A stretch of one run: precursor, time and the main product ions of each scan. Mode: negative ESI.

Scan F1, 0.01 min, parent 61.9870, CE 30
61.987 999

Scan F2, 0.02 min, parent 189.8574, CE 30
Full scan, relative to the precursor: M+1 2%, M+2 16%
189.857 143
161.875 482
143.864 999
101.951 57
61.987 158

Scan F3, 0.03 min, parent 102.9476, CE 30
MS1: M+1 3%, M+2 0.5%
87.924 999
87.854 66
75.078 67
58.958 473
58.804 69

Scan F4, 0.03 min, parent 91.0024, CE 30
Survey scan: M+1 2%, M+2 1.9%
87.903 675
84.953 771
84.947 999
81.994 641
78.068 686
78.032 628
78.026 654
77.074 613
72.910 650
63.949 636
57.000 852
56.019 873

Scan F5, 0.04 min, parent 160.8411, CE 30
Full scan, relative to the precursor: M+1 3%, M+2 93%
160.841 999
73.028 15

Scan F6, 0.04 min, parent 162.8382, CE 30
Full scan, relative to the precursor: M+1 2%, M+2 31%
162.838 999
61.987 55

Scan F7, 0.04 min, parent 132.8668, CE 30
132.867 999
115.003 6
105.965 6

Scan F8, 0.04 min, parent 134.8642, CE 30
134.864 999
120.058 6
114.107 6
85.928 5

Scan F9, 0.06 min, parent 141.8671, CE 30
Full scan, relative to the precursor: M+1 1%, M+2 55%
141.867 999
107.491 18
78.705 18
66.808 19
65.853 17

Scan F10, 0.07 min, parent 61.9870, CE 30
61.987 999

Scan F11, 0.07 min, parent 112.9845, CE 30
103.349 982
92.015 913
75.885 999
68.994 889
51.584 893

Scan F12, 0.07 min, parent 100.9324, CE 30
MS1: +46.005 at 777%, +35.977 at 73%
100.933 999
73.028 64

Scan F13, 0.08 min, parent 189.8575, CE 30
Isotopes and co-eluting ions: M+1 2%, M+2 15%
189.858 157
161.875 488
143.864 999
61.987 158

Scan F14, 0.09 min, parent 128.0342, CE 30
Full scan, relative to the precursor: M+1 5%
128.034 999
127.870 35

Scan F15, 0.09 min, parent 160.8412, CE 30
160.841 999
73.028 11

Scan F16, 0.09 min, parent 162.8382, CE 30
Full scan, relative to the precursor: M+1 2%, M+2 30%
162.838 999
61.987 58

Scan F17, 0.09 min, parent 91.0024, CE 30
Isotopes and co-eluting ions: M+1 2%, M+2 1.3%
65.360 999

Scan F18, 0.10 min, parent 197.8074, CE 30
197.807 999
162.838 806
160.841 290
153.899 162
141.912 116
123.901 66
103.919 46
61.987 116

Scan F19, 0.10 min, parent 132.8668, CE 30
132.867 999
115.003 18

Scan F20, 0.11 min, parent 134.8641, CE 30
134.893 15
134.864 999

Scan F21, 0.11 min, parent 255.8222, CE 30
255.822 42
219.845 999

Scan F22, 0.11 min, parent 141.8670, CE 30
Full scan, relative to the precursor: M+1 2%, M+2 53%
141.867 999
101.957 20
89.017 25
72.070 19
61.024 21

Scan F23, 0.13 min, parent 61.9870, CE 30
61.987 999

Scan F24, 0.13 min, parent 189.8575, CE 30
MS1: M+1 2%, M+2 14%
189.858 153
161.875 476
143.864 999
61.987 159

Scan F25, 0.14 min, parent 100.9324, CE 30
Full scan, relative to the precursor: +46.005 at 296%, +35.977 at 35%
100.932 999
73.028 88

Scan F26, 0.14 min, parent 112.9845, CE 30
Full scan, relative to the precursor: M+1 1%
106.937 801
94.974 929
80.110 999
68.994 897

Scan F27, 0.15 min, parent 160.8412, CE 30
160.841 999
73.028 8

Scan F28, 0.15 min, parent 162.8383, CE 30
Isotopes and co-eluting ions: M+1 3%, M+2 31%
162.838 999
61.987 69

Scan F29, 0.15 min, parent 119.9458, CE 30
61.987 999

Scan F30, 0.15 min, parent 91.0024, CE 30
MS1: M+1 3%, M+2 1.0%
86.131 783
64.641 913
62.743 755
53.072 999

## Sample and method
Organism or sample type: Arabidopsis thaliana
MS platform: Thermo Q Exactive HF hybrid Orbitrap
Method: HILIC amide, negative mode
Material: plant tissue
Title: Arabidopsis Nit1 knockout metabolomics
Repository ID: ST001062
